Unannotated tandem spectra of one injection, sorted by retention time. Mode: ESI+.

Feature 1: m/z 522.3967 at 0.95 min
mz | Int. [%]
260.993 | 5
337.023 | 11
393.087 | 41
449.150 | 100
466.175 | 2
505.216 | 10
522.389 | 2

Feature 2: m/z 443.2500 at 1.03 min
mz | Int. [%]
59.064 | 55
119.085 | 8
130.933 | 4
159.117 | 5
172.945 | 6
190.987 | 6
234.986 | 4
256.996 | 9
260.958 | 5
278.946 | 6
280.963 | 12
323.239 | 6
336.892 | 5
339.008 | 26
357.017 | 18
361.165 | 5
382.938 | 6
383.178 | 6
416.939 | 7
426.288 | 4
426.309 | 4
443.255 | 100

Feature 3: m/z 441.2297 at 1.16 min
mz | Int. [%]
59.062 | 6
89.059 | 15
119.084 | 60
133.063 | 36
134.071 | 9
154.933 | 19
172.943 | 31
272.887 | 52
273.152 | 13
274.141 | 71
274.152 | 65
284.174 | 92
289.151 | 27
290.150 | 100
321.226 | 42
360.309 | 59
424.331 | 81

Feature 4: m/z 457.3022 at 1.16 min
mz | Int. [%]
59.063 | 37
59.085 | 1
135.081 | 1
156.138 | 1
157.140 | 1
199.069 | 1
337.208 | 1
398.204 | 1
399.252 | 10
440.262 | 1
457.302 | 100

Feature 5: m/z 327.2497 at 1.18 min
mz | Int. [%]
57.071 | 26
98.985 | 15
109.099 | 5
119.084 | 3
127.114 | 18
129.073 | 3
149.020 | 6
152.063 | 15
153.069 | 14
159.114 | 6
161.090 | 13
204.940 | 4
215.031 | 20
251.047 | 8
310.207 | 4
327.247 | 100

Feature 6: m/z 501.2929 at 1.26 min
mz | Int. [%]
59.062 | 27
60.081 | 1
102.128 | 48
103.090 | 1
103.132 | 19
119.084 | 1
166.938 | 1
256.962 | 1
274.819 | 1
284.179 | 1
290.921 | 1
341.100 | 1
353.195 | 1
378.856 | 1
394.943 | 3
396.906 | 1
399.257 | 2
400.258 | 1
417.100 | 2
419.182 | 13
441.167 | 1
501.295 | 100

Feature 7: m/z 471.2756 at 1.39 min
mz | Int. [%]
59.065 | 4
88.111 | 4
119.085 | 41
133.061 | 3
135.078 | 5
263.017 | 8
278.902 | 10
278.940 | 3
307.155 | 4
320.952 | 12
366.944 | 3
367.221 | 10
384.949 | 3
411.102 | 3
413.191 | 5
413.283 | 4
415.217 | 9
429.940 | 3
453.163 | 3
454.242 | 4
462.838 | 3
471.272 | 100

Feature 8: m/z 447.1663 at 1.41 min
mz | Int. [%]
57.072 | 1
59.064 | 4
98.979 | 2
161.128 | 3
177.029 | 3
223.054 | 4
259.016 | 5
267.162 | 42
271.202 | 4
279.118 | 2
280.961 | 4
285.173 | 23
303.185 | 4
327.180 | 18
327.197 | 9
335.050 | 3
335.180 | 2
345.199 | 10
365.138 | 2
387.203 | 8
391.101 | 14
447.168 | 100

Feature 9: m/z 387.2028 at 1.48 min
mz | Int. [%]
56.965 | 3
105.072 | 7
180.978 | 2
267.162 | 100
285.169 | 23
303.177 | 4
327.180 | 28
327.206 | 11
345.204 | 4
370.134 | 7

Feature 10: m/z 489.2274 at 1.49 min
mz | Int. [%]
59.064 | 11
105.067 | 9
107.087 | 3
119.048 | 9
119.086 | 11
120.086 | 13
127.112 | 1
128.114 | 3
130.038 | 6
135.080 | 3
322.900 | 2
327.248 | 26
328.256 | 50
341.130 | 15
369.177 | 10
383.153 | 20
472.272 | 14
489.229 | 100

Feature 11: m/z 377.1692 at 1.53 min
mz | Int. [%]
98.975 | 3
159.118 | 9
187.912 | 1
214.957 | 1
256.964 | 100
267.259 | 2
274.975 | 27
317.021 | 11
331.163 | 4
335.029 | 2
342.244 | 2
377.175 | 69

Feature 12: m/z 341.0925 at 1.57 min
mz | Int. [%]
59.063 | 6
98.975 | 41
133.063 | 43
152.062 | 9
152.069 | 28
189.122 | 31
191.135 | 83
214.949 | 22
219.017 | 22
258.968 | 12
283.090 | 25
296.953 | 100
322.956 | 41

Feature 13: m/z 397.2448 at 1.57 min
mz | Int. [%]
59.064 | 100
89.060 | 21
119.088 | 78
172.115 | 19
212.151 | 53
230.162 | 84
256.957 | 18
274.972 | 12
274.986 | 12

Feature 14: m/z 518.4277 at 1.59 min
mz | Int. [%]
57.073 | 9
88.114 | 16
95.082 | 2
119.084 | 6
127.118 | 4
128.112 | 6
327.254 | 30
327.280 | 5
328.256 | 39
329.257 | 37
355.264 | 5
355.279 | 5
355.300 | 12
356.284 | 60
357.226 | 10
357.290 | 80
399.270 | 20
427.209 | 11
518.430 | 100

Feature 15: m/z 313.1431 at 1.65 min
mz | Int. [%]
65.041 | 2
91.055 | 71
149.023 | 100
149.063 | 3
271.936 | 32
294.939 | 19

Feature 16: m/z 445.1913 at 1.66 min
mz | Int. [%]
213.161 | 4
215.138 | 2
223.051 | 15
241.062 | 7
254.946 | 5
257.023 | 5
257.038 | 3
271.201 | 8
279.118 | 11
283.140 | 3
287.194 | 1
333.066 | 2
341.015 | 5
389.134 | 14
445.189 | 100

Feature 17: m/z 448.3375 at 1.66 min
mz | Int. [%]
89.059 | 4
95.026 | 2
133.083 | 9
140.981 | 2
149.044 | 2
177.122 | 3
225.048 | 6
225.067 | 7
340.215 | 13
348.722 | 20
367.347 | 5
431.211 | 100
448.343 | 30

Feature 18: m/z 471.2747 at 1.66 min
mz | Int. [%]
89.062 | 17
90.063 | 3
91.051 | 3
119.085 | 100
133.085 | 21
135.077 | 21
177.111 | 14
220.974 | 8
278.903 | 3
281.137 | 26
283.175 | 6
285.174 | 9
286.187 | 12
295.106 | 12
362.723 | 10
371.737 | 21
390.908 | 14
415.208 | 40
471.272 | 75

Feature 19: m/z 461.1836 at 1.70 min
mz | Int. [%]
57.073 | 8
147.113 | 6
159.081 | 8
165.025 | 2
223.052 | 23
241.055 | 7
245.001 | 27
271.190 | 15
296.963 | 12
321.038 | 4
341.196 | 8
377.086 | 21
401.141 | 6
401.156 | 27
401.223 | 9
405.120 | 24
405.161 | 12
433.159 | 95
461.185 | 100

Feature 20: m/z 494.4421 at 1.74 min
mz | Int. [%]
88.115 | 31
117.008 | 1
147.022 | 3
183.034 | 5
183.043 | 7
229.003 | 50
350.238 | 11
434.274 | 3
435.169 | 80
435.190 | 22
477.220 | 100
494.437 | 23

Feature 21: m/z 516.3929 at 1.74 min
mz | Int. [%]
57.073 | 2
109.102 | 1
127.112 | 8
155.142 | 3
327.252 | 55
354.144 | 1
355.284 | 100
383.312 | 2
499.352 | 2

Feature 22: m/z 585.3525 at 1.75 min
mz | Int. [%]
59.063 | 18
113.092 | 5
585.355 | 100

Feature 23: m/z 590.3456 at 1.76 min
mz | Int. [%]
59.066 | 12
88.113 | 98
114.101 | 3
119.084 | 3
119.091 | 6
133.084 | 12
183.044 | 4
435.170 | 22
465.787 | 6
491.242 | 50
493.412 | 18
510.436 | 75
532.335 | 12
573.425 | 44
590.340 | 100

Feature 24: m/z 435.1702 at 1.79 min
mz | Int. [%]
59.063 | 8
96.110 | 10
165.029 | 33
183.031 | 14
183.042 | 28
229.001 | 100
271.020 | 23
408.828 | 28

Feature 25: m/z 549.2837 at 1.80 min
mz | Int. [%]
59.062 | 12
356.903 | 1
377.272 | 2
437.197 | 40
532.193 | 6
549.284 | 100

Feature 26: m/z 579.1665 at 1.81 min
mz | Int. [%]
59.062 | 11
117.008 | 13
467.039 | 24
474.843 | 6
518.972 | 13
549.155 | 59
579.167 | 100

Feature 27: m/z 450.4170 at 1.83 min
mz | Int. [%]
57.074 | 1
59.064 | 8
60.069 | 1
88.113 | 63
90.068 | 2
147.115 | 7
223.052 | 3
229.195 | 2
321.020 | 7
369.059 | 1
377.096 | 10
377.165 | 2
415.274 | 3
433.150 | 100
433.208 | 19
433.224 | 3
433.350 | 2
450.414 | 71

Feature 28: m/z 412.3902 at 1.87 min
mz | Int. [%]
59.064 | 37
100.110 | 1
293.194 | 10
395.323 | 6
412.389 | 100

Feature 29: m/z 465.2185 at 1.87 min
mz | Int. [%]
119.084 | 10
147.034 | 4
147.084 | 2
165.048 | 5
167.064 | 7
197.070 | 14
207.120 | 2
209.136 | 5
213.049 | 3
220.126 | 37
222.141 | 2
223.149 | 7
225.069 | 6
235.147 | 100
237.163 | 31
259.013 | 4
281.110 | 10
299.124 | 8
313.132 | 9
313.157 | 5
331.147 | 61
465.225 | 18

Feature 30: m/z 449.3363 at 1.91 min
mz | Int. [%]
59.064 | 64
238.944 | 19
449.331 | 100

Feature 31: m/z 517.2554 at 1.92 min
mz | Int. [%]
57.072 | 5
104.106 | 3
109.101 | 3
119.086 | 9
127.112 | 9
133.061 | 4
137.134 | 3
155.139 | 3
327.252 | 34
328.256 | 53
328.286 | 5
355.285 | 42
355.308 | 3
356.287 | 100
374.937 | 2
397.164 | 3
440.282 | 3
456.942 | 3
457.284 | 13
458.292 | 38
500.285 | 4
517.258 | 36

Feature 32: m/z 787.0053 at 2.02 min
mz | Int. [%]
104.109 | 6
473.260 | 19
511.354 | 3
532.336 | 100
535.259 | 5
540.786 | 6
573.831 | 7
623.920 | 2
662.751 | 4
671.752 | 4
673.232 | 5
693.749 | 7
724.722 | 4
724.750 | 2
769.256 | 15

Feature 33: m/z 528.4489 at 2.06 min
mz | Int. [%]
89.060 | 18
90.065 | 5
133.086 | 37
134.089 | 16
135.091 | 7
177.114 | 16
178.113 | 10
179.117 | 4
221.134 | 3
239.147 | 4
240.152 | 3
283.170 | 3
285.184 | 3
327.203 | 40
328.151 | 3
328.204 | 94
329.207 | 100
399.062 | 3
454.125 | 4
455.129 | 12
511.190 | 27
511.412 | 42

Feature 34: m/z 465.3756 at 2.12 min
mz | Int. [%]
88.116 | 100
89.119 | 63
213.040 | 39
213.061 | 58
259.008 | 21
405.243 | 54
448.244 | 85

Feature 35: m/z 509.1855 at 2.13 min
mz | Int. [%]
147.022 | 3
147.115 | 3
223.051 | 6
241.064 | 4
279.120 | 2
321.032 | 7
322.034 | 5
323.032 | 6
324.033 | 2
336.183 | 3
337.187 | 5
378.093 | 9
379.094 | 15
380.105 | 19
397.058 | 9
435.153 | 4
435.169 | 8
436.161 | 35
453.124 | 19
491.231 | 4
492.234 | 30
509.184 | 100

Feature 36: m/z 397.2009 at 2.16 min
mz | Int. [%]
119.086 | 86
133.062 | 12
133.102 | 2
135.087 | 7
156.090 | 2
175.014 | 4
231.077 | 5
263.135 | 4
296.194 | 13
313.202 | 16
314.208 | 12
397.195 | 100

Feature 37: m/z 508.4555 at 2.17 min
mz | Int. [%]
88.113 | 3
147.021 | 6
148.024 | 4
149.026 | 2
175.017 | 1
223.053 | 2
280.116 | 3
281.121 | 3
321.027 | 7
322.032 | 14
323.034 | 20
336.175 | 1
337.183 | 5
377.091 | 8
378.094 | 29
379.096 | 60
433.155 | 3
434.155 | 20
435.160 | 69
490.221 | 6
491.223 | 100
508.452 | 4

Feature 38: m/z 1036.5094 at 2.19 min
mz | Int. [%]
119.085 | 4
133.066 | 1
263.127 | 1
307.118 | 2
397.201 | 5
411.180 | 3
489.220 | 1
531.274 | 100
547.271 | 1
548.300 | 44
1036.506 | 34

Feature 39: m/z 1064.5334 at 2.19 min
mz | Int. [%]
88.112 | 3
397.203 | 1
433.140 | 2
531.275 | 12
533.357 | 2
551.433 | 3
574.474 | 3
576.318 | 100
942.394 | 3
1004.590 | 4
1030.318 | 4
1064.525 | 17

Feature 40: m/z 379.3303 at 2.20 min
mz | Int. [%]
95.088 | 12
172.944 | 16
214.952 | 100
285.975 | 21
335.190 | 34
338.250 | 46
361.267 | 35

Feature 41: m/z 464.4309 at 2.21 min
mz | Int. [%]
74.098 | 1
88.113 | 98
171.135 | 16
303.181 | 3
319.224 | 7
343.000 | 9
363.197 | 3
411.330 | 2
423.314 | 7
447.104 | 6
447.194 | 3
447.357 | 5
464.429 | 100

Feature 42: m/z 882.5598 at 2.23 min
mz | Int. [%]
119.088 | 5
151.097 | 3
195.120 | 38
310.178 | 3
333.299 | 5
334.310 | 4
350.328 | 12
351.327 | 3
377.329 | 74
394.354 | 100
412.171 | 5
531.272 | 28
532.276 | 41
533.282 | 44
548.299 | 7
548.320 | 3
549.297 | 16
550.306 | 27
554.260 | 3
820.421 | 4
822.371 | 6
882.564 | 12

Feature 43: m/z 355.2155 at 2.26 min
mz | Int. [%]
295.194 | 100
296.196 | 4
313.203 | 37
355.216 | 12

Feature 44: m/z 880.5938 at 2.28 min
mz | Int. [%]
119.088 | 9
151.098 | 5
333.283 | 2
333.305 | 4
350.318 | 12
397.184 | 4
397.234 | 8
411.176 | 14
531.275 | 100
548.298 | 33
880.591 | 18

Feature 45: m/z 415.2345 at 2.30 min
mz | Int. [%]
119.086 | 7
295.193 | 100
296.194 | 3
303.154 | 1
313.206 | 34
314.208 | 1
331.216 | 4
354.231 | 2
355.218 | 20
355.242 | 1
373.223 | 4
373.240 | 2

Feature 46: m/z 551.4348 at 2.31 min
mz | Int. [%]
119.086 | 35
120.089 | 13
133.064 | 6
135.079 | 6
236.152 | 4
237.162 | 8
238.168 | 11
279.119 | 4
279.132 | 3
280.124 | 3
295.193 | 44
309.133 | 8
310.142 | 6
313.204 | 21
400.215 | 8
405.139 | 3
414.195 | 5
414.210 | 3
447.087 | 3
478.181 | 7
533.280 | 5
534.288 | 100

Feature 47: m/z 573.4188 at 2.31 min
mz | Int. [%]
256.962 | 9
256.980 | 2
317.029 | 2
317.173 | 3
355.287 | 5
356.290 | 4
383.314 | 11
384.139 | 4
384.318 | 29
411.174 | 2
411.335 | 3
412.349 | 14
444.152 | 2
453.182 | 100
469.164 | 2
471.192 | 53
489.192 | 2
511.153 | 3
513.107 | 2
513.204 | 13
532.175 | 4
573.416 | 58

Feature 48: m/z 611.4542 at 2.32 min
mz | Int. [%]
282.052 | 3
295.194 | 100
297.113 | 3
311.245 | 2
313.204 | 34
315.254 | 6
355.058 | 2
355.078 | 4
355.213 | 10
355.241 | 3
356.068 | 7
373.220 | 5
411.169 | 6
489.150 | 3
549.152 | 9
549.182 | 2
551.116 | 11
551.181 | 2
551.432 | 99
553.264 | 4
569.431 | 2
569.440 | 5

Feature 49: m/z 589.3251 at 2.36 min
mz | Int. [%]
59.063 | 15
119.085 | 1
531.275 | 1
587.534 | 3
589.325 | 100

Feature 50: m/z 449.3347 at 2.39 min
mz | Int. [%]
59.062 | 100
238.948 | 9
282.945 | 5
407.259 | 9
432.218 | 9
449.336 | 95

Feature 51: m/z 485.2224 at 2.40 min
mz | Int. [%]
215.137 | 3
223.050 | 47
230.885 | 9
279.105 | 13
279.123 | 9
335.161 | 7
429.160 | 74
485.225 | 100

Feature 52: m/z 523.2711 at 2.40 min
mz | Int. [%]
59.062 | 30
217.155 | 4
337.223 | 9
403.210 | 8
523.271 | 100

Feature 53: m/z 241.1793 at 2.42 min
mz | Int. [%]
55.060 | 3
69.069 | 3
98.976 | 100
102.967 | 3
116.985 | 4
121.099 | 6
139.113 | 5
140.002 | 37
149.094 | 4
158.011 | 4
158.997 | 26
159.032 | 5
167.110 | 2
177.004 | 3
180.978 | 19
181.026 | 3
185.117 | 8
200.024 | 7
200.055 | 4
213.989 | 3
223.979 | 4
241.177 | 3

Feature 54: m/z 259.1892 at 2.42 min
mz | Int. [%]
54.988 | 3
59.058 | 4
69.071 | 4
93.071 | 3
97.067 | 2
98.976 | 48
116.987 | 2
121.102 | 6
139.108 | 3
157.971 | 2
158.012 | 100
172.945 | 2
176.022 | 13
180.980 | 17
181.012 | 6
185.115 | 21
198.978 | 8
199.035 | 12
211.142 | 3
223.141 | 5
240.993 | 18
241.184 | 11

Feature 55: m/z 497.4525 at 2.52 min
mz | Int. [%]
89.061 | 20
90.064 | 4
133.086 | 28
134.088 | 8
177.112 | 13
178.115 | 6
195.123 | 3
196.124 | 2
221.136 | 2
222.144 | 2
239.148 | 4
240.151 | 3
283.174 | 100
284.178 | 83
479.395 | 1
480.396 | 55
495.827 | 2

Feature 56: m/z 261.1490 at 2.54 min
mz | Int. [%]
98.976 | 100
99.980 | 34
116.985 | 16
140.003 | 39
141.010 | 32
158.997 | 26
160.003 | 34
160.036 | 3
177.009 | 3
201.061 | 14

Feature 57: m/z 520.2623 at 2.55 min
mz | Int. [%]
147.017 | 7
175.016 | 7
223.044 | 1
241.060 | 4
244.999 | 4
321.029 | 35
377.090 | 100
433.152 | 34
447.167 | 3
447.181 | 2
503.231 | 92
520.263 | 17

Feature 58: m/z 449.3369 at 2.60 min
mz | Int. [%]
59.063 | 100
344.889 | 6
449.337 | 96

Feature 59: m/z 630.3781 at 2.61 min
mz | Int. [%]
100.112 | 8
119.084 | 27
133.066 | 7
133.077 | 5
235.152 | 11
263.116 | 6
263.131 | 5
355.073 | 7
397.208 | 20
531.273 | 81
531.309 | 2
613.465 | 5
630.378 | 100

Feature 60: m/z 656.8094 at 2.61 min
mz | Int. [%]
337.024 | 2
338.027 | 2
339.029 | 1
393.087 | 2
394.088 | 2
395.089 | 1
471.124 | 2
525.179 | 4
526.184 | 5
527.184 | 9
581.242 | 14
582.247 | 9
583.248 | 39
637.304 | 40
638.308 | 3
639.311 | 100
640.317 | 2
648.296 | 1
654.333 | 5
656.810 | 9

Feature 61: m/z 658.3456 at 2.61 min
mz | Int. [%]
394.090 | 4
395.091 | 3
525.184 | 3
526.173 | 3
527.181 | 5
528.189 | 9
529.192 | 6
581.236 | 6
581.264 | 3
582.250 | 13
583.249 | 10
584.250 | 12
584.274 | 4
585.254 | 28
637.299 | 11
637.325 | 4
638.304 | 26
639.310 | 13
640.319 | 15
641.314 | 100
655.338 | 5
658.341 | 36

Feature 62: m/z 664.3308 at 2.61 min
mz | Int. [%]
219.173 | 10
446.161 | 33
553.256 | 4
604.312 | 8
664.339 | 100

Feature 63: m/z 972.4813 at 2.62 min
mz | Int. [%]
525.178 | 1
581.242 | 14
637.304 | 100
654.330 | 28
972.480 | 20

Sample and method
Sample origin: Homo sapiens
Sample: clinical group: epiretinal membrane; method: positive mode; material: vitreous body
Dataset: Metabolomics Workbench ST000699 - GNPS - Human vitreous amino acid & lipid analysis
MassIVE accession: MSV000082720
